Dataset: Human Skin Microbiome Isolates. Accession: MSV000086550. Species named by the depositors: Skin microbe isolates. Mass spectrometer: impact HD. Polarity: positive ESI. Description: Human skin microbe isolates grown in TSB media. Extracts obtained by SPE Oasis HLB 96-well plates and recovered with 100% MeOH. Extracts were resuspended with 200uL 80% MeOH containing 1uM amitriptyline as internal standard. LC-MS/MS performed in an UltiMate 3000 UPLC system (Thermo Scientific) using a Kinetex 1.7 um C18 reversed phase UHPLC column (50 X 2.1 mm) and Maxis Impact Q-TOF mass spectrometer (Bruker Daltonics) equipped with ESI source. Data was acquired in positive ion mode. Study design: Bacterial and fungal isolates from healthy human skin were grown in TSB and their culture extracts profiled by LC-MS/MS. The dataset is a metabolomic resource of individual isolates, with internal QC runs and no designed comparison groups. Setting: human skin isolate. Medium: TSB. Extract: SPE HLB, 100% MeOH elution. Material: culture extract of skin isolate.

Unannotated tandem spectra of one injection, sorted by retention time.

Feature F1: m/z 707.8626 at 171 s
strong (>30%): 143.0942 147.0529 233.1126 261.1096 279.1198 622.8086 623.3077
medium (5-30%): 70.0323 115.0610 127.0625 155.0584 183.1283 213.1066 357.2032 397.2364 492.7441 493.2409 496.3100

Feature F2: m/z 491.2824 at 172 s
strong (>30%): 136.0513 229.1384
medium (5-30%): 70.0320 230.1418 235.1282
weak (<5%): 116.0435 129.0769 137.0544 183.1294 236.1327

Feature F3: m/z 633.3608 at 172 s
strong (>30%): 183.1293 211.1270 292.1173 293.1019 310.1288 339.1933 520.2756 633.3571
medium (5-30%): 86.0659 101.0427 212.1289 242.1348 247.0946 294.1066 324.2198 340.1939 452.2809 521.2759

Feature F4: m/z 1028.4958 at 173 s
strong (>30%): 212.0845 502.2467 713.3484 714.3504 1028.4944
medium (5-30%): 183.1278 189.0671 212.1215 268.1165 268.1476 355.1884 414.1936 422.2355 503.2516 511.2384 624.2957 737.3770 738.3947

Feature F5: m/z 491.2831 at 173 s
strong (>30%): 136.0515 229.1386
medium (5-30%): 70.0322 116.0436 129.0771 137.0546 230.1423 235.1282 244.1128
weak (<5%): 84.0496 120.0551 147.0529 169.1118 183.1302 226.1396 227.0887 236.1307 245.1136

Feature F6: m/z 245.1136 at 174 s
strong (>30%): 120.0543 154.0509
medium (5-30%): 70.0321 98.0312 103.0256 121.0583 153.0437 172.0914 217.1173 245.1152
weak (<5%): 105.0413 111.9983 125.0433 126.0527 131.0239 137.0477 148.0562 155.0539

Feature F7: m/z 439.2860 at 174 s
strong (>30%): 229.1387 326.1969
medium (5-30%): 70.0321 86.0659 98.0310 126.0295 183.1289 211.1270 230.1428 327.2003
weak (<5%): 120.0543 167.0958 184.1309 195.0947 245.1137

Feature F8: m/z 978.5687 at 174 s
strong (>30%): 244.1131 735.4477 978.5700
medium (5-30%): 127.0630 129.0776 171.0557 187.0890 189.0677 285.1454 286.1297 426.2264 440.2455 441.2448 511.3152 539.3177 736.4489 976.5218 976.5662

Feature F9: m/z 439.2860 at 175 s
strong (>30%): 229.1386 326.1969
medium (5-30%): 70.0324 86.0659 98.0313 126.0299 183.1290 211.1274 230.1425 327.1997
weak (<5%): 129.0772 167.0958 169.1121 184.1328 195.0939 197.1089

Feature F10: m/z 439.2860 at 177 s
strong (>30%): 229.1387 326.1967
medium (5-30%): 70.0325 84.0501 86.0655 98.0310 126.0297 129.0771 169.1128 183.1295 195.0941 197.1102 211.1264 230.1427 263.1248 327.1999
weak (<5%): 136.0516 326.1613

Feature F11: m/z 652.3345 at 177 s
strong (>30%): 211.1269 279.1214
medium (5-30%): 70.0329 136.0513 183.1296 212.1288 233.1124 261.1097 280.1238 374.1984 442.1920 652.3328
weak (<5%): 86.0662 234.1145 356.1865 375.2004 443.1940 539.2482

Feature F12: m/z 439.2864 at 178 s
strong (>30%): 70.0323 183.1296 211.1266 229.1384 326.1961
medium (5-30%): 86.0663 98.0302 120.0544 126.0304 129.0778 136.0509 169.1143 182.0613 184.1323 230.1418 272.1241 326.1600 327.1966
